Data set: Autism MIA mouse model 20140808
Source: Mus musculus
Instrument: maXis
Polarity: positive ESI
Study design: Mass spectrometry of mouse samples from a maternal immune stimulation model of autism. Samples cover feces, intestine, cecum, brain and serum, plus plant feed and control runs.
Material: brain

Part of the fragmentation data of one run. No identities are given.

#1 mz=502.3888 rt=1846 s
m/z = 203.1075 250.1235 284.8473 354.1523 389.8593 399.0807 407.2655 437.3189 450.7646 502.3914
Intensity = 28 28 29 28 32 31 31 36 30 100

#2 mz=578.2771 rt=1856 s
m/z = 104.1065 238.9918 240.0997 407.8997 423.2704 429.1720 447.1695 476.2509 524.1763 578.2703
Intensity = 63 29 29 30 33 52 29 37 31 100

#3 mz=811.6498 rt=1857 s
m/z = 104.1094 133.0807 155.1077 184.0737 185.0754 347.8787 514.7927 550.5084 665.5205 698.9292
Intensity = 44 21 21 100 28 29 22 33 24 22

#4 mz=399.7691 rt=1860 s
m/z = 95.0884 163.0167 233.0350 268.8846 311.1985 319.1950 339.2237 375.1248 396.8433 397.7628
Intensity = 38 61 38 44 42 40 100 40 47 42

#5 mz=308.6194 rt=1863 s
m/z = 111.1094 184.0733 205.0962 222.2416 246.1207 254.8789 262.9641 275.0696 280.1119 295.2230
Intensity = 59 58 58 60 100 76 63 63 76 67

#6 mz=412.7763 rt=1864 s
m/z = 119.0853 166.9988 319.1969 321.2246 337.2017 371.2874 371.7660 382.2524 382.7813 391.0300
Intensity = 74 42 100 43 47 45 45 45 46 49

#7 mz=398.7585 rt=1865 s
m/z = 211.0966 240.0473 313.2021 313.2087 319.1936 321.2130 337.2079 339.2248 350.1223 357.2328
Intensity = 44 44 53 47 65 100 47 56 47 56

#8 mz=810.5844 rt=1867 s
m/z = 104.1114 184.0712 185.0699 433.0088 469.2856 688.6894 770.9478 807.5665 808.5638 810.5895
Intensity = 38 100 42 39 33 32 35 46 77 59

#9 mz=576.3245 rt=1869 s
m/z = 155.0953 184.0758 226.0130 251.2283 332.8679 344.2554 377.1609 399.3069 436.2007 519.5236
Intensity = 64 62 64 73 68 100 68 64 62 60

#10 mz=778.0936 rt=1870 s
m/z = 104.1053 177.1653 184.0718 278.2178 305.2172 350.2376 613.7080 633.7554 687.4480 696.3973
Intensity = 76 85 100 67 69 72 71 71 68 74

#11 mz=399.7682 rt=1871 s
m/z = 104.1098 184.0852 255.1041 321.2040 322.2041 339.2212 340.2245 341.2422 357.2724 358.0960
Intensity = 64 100 71 67 70 90 77 75 69 67

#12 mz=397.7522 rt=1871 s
m/z = 254.7295 267.1463 272.9036 317.1818 319.2015 337.2083 339.2247 340.2173 357.2122 382.1280
Intensity = 49 56 51 66 61 88 100 67 69 57

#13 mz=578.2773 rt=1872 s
m/z = 104.1047 116.0188 146.0969 216.9698 293.1774 332.3421 344.1613 417.1659 447.2942 578.2687
Intensity = 71 64 43 43 43 45 42 43 52 100

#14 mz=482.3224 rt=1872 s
m/z = 80.9533 124.9987 126.0222 184.0733 185.0807 335.0736 434.3795 449.7559 472.6905 482.3249
Intensity = 19 37 20 100 19 21 23 19 19 57

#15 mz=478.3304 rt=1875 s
m/z = 112.9868 125.0009 184.0714 205.1815 253.0408 256.2997 276.1489 301.8570 308.2995 389.1685
Intensity = 58 67 100 60 61 64 59 60 65 67

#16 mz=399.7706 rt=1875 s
m/z = 250.0794 266.7501 321.2091 357.2319 379.2532 380.2995 380.7455 382.9992 383.1355 383.8987
Intensity = 82 57 84 100 57 58 63 58 70 62

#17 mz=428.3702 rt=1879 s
m/z = 144.1136 158.9698 267.1397 270.9164 308.0339 331.2119 377.8330 384.7443 426.3622 428.3735
Intensity = 16 15 15 15 16 22 15 15 27 100

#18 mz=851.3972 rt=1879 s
m/z = 104.1073 387.2602 437.1925 438.1946 439.2042 556.3333 710.7855 807.1732 807.9969 808.9921
Intensity = 8 8 100 47 13 9 8 10 11 19

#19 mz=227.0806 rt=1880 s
m/z = 132.0526 135.0791 184.9695 185.1347 194.0239 194.1288 194.1707 203.1357 212.1485 221.1429
Intensity = 50 44 54 52 44 56 49 45 100 45

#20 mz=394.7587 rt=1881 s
m/z = 157.9785 236.1840 286.1673 288.1250 326.2007 342.0468 346.1151 371.7649 385.8057 393.2364
Intensity = 52 46 49 42 52 44 44 100 47 83

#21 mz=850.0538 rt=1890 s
m/z = 104.1074 184.0705 240.1090 369.1961 437.1918 438.2279 506.3326 786.4404 807.9959 850.0446
Intensity = 35 36 40 37 98 37 36 45 84 100

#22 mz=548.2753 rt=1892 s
m/z = 164.0047 249.1744 361.2787 381.9451 477.7924 488.4873 505.2439 516.3003 525.3124 548.2720
Intensity = 32 20 45 21 21 23 40 24 25 100

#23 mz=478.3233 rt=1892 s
m/z = 113.0650 184.0703 241.7724 250.1830 302.1885 337.2764 338.2745 437.9300 444.2233 468.9582
Intensity = 30 27 28 29 29 100 46 33 32 31

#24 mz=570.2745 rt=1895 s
m/z = 163.1412 184.0729 210.9783 385.2762 415.2375 415.7320 509.1939 517.2455 565.3280 568.3469
Intensity = 18 100 20 47 21 20 20 26 18 27

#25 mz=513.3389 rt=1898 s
m/z = 104.1062 130.0518 171.0595 210.9724 226.9557 303.1429 350.1037 426.8820 450.4140 513.3428
Intensity = 24 24 22 20 22 37 18 19 18 100

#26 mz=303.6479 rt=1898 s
m/z = 131.0037 136.9341 154.9541 184.0669 193.0365 197.0408 240.1036 247.9895 251.0960 291.9111
Intensity = 79 74 62 87 100 58 67 59 57 60

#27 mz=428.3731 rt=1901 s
m/z = 283.1353 293.1768 295.1890 304.9087 330.1243 345.2510 361.2782 367.1964 423.1770 425.8134
Intensity = 55 45 46 46 48 45 50 59 50 100

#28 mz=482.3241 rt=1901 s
m/z = 184.0721 298.1310 313.2790 377.3085 426.8336 436.1144 478.3326 480.3134 480.3429 482.3266
Intensity = 49 29 29 28 34 35 44 47 34 100

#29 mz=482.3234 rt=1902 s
m/z = 104.1039 109.1085 124.9998 184.0724 185.0783 210.1272 274.0450 431.0462 464.3216 482.3252
Intensity = 24 19 22 100 19 21 20 21 22 71

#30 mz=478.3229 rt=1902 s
m/z = 104.1054 170.1097 184.0734 250.1803 271.1264 337.2768 385.7910 414.8773 427.3305 475.9607
Intensity = 67 59 100 60 67 81 59 59 60 70

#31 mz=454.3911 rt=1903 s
m/z = 181.0267 228.1828 385.2053 390.0755 395.2609 395.3177 425.0604 430.8275 452.1211 454.3891
Intensity = 19 21 22 19 25 26 20 24 23 100

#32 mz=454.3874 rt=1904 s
m/z = 96.0973 184.0730 299.1164 316.0599 333.2379 345.2428 413.3308 431.7517 437.0357 454.3863
Intensity = 17 22 16 15 15 15 15 16 15 100

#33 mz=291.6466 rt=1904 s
m/z = 135.9239 162.9445 163.9446 184.0735 191.9962 224.1246 249.1838 250.9730 279.1505 289.6831
Intensity = 41 41 40 100 44 39 41 41 47 45

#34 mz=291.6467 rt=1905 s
m/z = 112.9868 118.9325 124.9980 136.9948 180.9676 184.0708 191.1716 240.0974 244.9800 249.2343
Intensity = 40 48 67 38 38 89 39 100 42 56

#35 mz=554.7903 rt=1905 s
m/z = 171.9532 175.1227 184.0761 304.1516 361.2621 367.1759 385.8880 503.0979 513.8589 553.2863
Intensity = 74 74 92 60 73 75 63 59 67 100

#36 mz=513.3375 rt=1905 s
m/z = 219.0043 271.1260 283.1314 304.1563 321.2108 398.0840 483.3764 511.2733 511.7876 513.3391
Intensity = 24 28 29 24 24 25 25 25 24 100

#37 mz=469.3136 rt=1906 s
m/z = 163.0141 171.0679 249.0928 281.8681 288.0037 292.1591 402.7114 413.1329 449.2541 469.3164
Intensity = 39 35 38 48 39 41 48 36 39 100

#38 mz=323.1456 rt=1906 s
m/z = 121.1000 130.9717 181.0960 225.0723 226.0966 236.9426 286.1405 297.9998 299.1680 323.1428
Intensity = 14 11 12 10 15 11 11 12 12 100

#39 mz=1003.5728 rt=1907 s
m/z = 361.2743 361.3164 362.2857 374.2970 464.3534 482.3582 502.2942 503.2774 505.2979 1003.5684
Intensity = 100 26 29 33 25 25 65 37 25 44

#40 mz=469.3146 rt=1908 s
m/z = 171.0688 181.0265 259.1217 339.0821 340.6620 393.8897 395.2524 443.1805 449.7137 469.3148
Intensity = 27 25 42 25 27 27 26 26 28 100

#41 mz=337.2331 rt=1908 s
m/z = 206.9025 240.1212 250.0541 273.8833 292.1693 294.1303 298.1407 300.8903 302.9356 337.2316
Intensity = 17 19 18 22 20 16 16 18 18 100

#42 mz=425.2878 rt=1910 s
m/z = 109.0987 146.9828 166.1622 216.0905 279.7324 289.1252 352.2240 362.2282 415.2982 425.2863
Intensity = 68 62 70 58 62 59 63 73 68 100

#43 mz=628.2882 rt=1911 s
m/z = 104.1048 285.1527 361.2109 403.1467 443.9261 497.2153 501.4048 566.3093 582.2960 628.2889
Intensity = 43 47 64 45 48 81 51 50 57 100

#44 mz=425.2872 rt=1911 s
m/z = 215.0901 291.6836 302.0539 323.1198 325.0636 341.2328 343.2089 351.1687 415.3347 425.2916
Intensity = 38 24 23 26 26 26 41 32 26 100

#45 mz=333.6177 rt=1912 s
m/z = 127.0355 173.8909 223.0129 241.1083 267.0392 290.0999 292.1593 294.1476 311.1551 312.3418
Intensity = 72 67 89 79 87 84 100 97 93 69

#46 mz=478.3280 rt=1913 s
m/z = 147.1179 184.0765 310.2299 364.2521 417.9203 455.7346 455.9001 466.4688 469.7298 476.2034
Intensity = 81 88 86 100 81 92 83 84 86 95

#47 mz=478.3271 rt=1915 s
m/z = 184.0731 292.0368 328.0963 339.2726 349.0998 410.0630 413.2057 425.3100 466.7261 478.3244
Intensity = 100 44 50 47 46 43 45 50 49 54

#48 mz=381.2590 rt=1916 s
m/z = 161.0297 171.0589 292.1646 292.8935 320.0493 336.8666 346.0375 347.6544 372.2762 381.2639
Intensity = 19 30 18 18 17 17 19 17 23 100

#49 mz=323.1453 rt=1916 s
m/z = 204.0634 221.8531 254.1044 282.9105 293.1522 299.8941 300.9142 301.8912 302.0052 323.1484
Intensity = 24 26 25 21 25 23 29 29 34 100

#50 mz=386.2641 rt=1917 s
m/z = 184.0756 227.0963 294.2086 295.1953 302.1158 311.1866 328.1934 329.1953 339.9832 358.7319
Intensity = 70 64 70 100 63 85 93 70 64 76

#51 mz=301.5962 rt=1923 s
m/z = 154.9402 162.9608 184.0757 198.0217 210.9665 212.2381 216.9727 271.1227 274.1169 299.1165
Intensity = 100 58 66 56 54 68 83 55 63 55

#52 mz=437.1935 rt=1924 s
m/z = 278.1514 331.0708 371.2718 373.9625 375.8683 406.2185 414.3381 417.1844 419.4130 437.1970
Intensity = 31 27 32 28 24 25 29 28 35 100

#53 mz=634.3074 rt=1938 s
m/z = 104.1041 210.7848 304.2005 467.0831 497.2045 560.7750 561.2554 566.3287 567.3322 591.3209
Intensity = 69 54 47 53 44 49 62 100 53 47

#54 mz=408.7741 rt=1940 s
m/z = 159.1932 184.0666 208.0024 293.1792 314.2128 331.2107 337.2088 362.1337 362.2661 385.7531
Intensity = 57 49 47 69 56 69 100 49 54 87

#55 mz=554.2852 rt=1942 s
m/z = 384.7448 410.3050 466.2627 494.0056 528.0145 551.3262 551.6818 551.8189 552.3032 552.3435
Intensity = 58 60 60 57 64 82 64 78 100 76

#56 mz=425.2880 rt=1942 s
m/z = 153.0763 168.7972 173.0894 215.0872 243.1783 278.8584 292.1898 377.1070 411.1228 425.2868
Intensity = 20 20 23 30 23 19 25 21 22 100

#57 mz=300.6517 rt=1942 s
m/z = 155.0235 162.9229 180.9543 184.0710 185.0240 251.1307 261.1098 276.9391 292.1558 298.1511
Intensity = 60 77 55 60 64 57 64 100 58 56

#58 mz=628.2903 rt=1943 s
m/z = 126.0959 329.1995 336.7514 370.0470 489.2922 563.5186 567.3153 582.3024 626.5130 628.2898
Intensity = 40 40 45 35 35 42 37 38 38 100

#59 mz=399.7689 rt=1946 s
m/z = 124.9997 184.0731 311.1868 316.1803 331.2085 332.9804 337.2082 337.2574 339.2145 340.7061
Intensity = 59 67 41 42 60 45 64 52 100 42

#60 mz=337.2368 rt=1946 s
m/z = 184.0704 202.8553 250.1233 251.9380 254.0159 283.0946 292.1387 294.9254 301.1525 335.2155
Intensity = 98 91 100 75 95 88 95 91 93 91
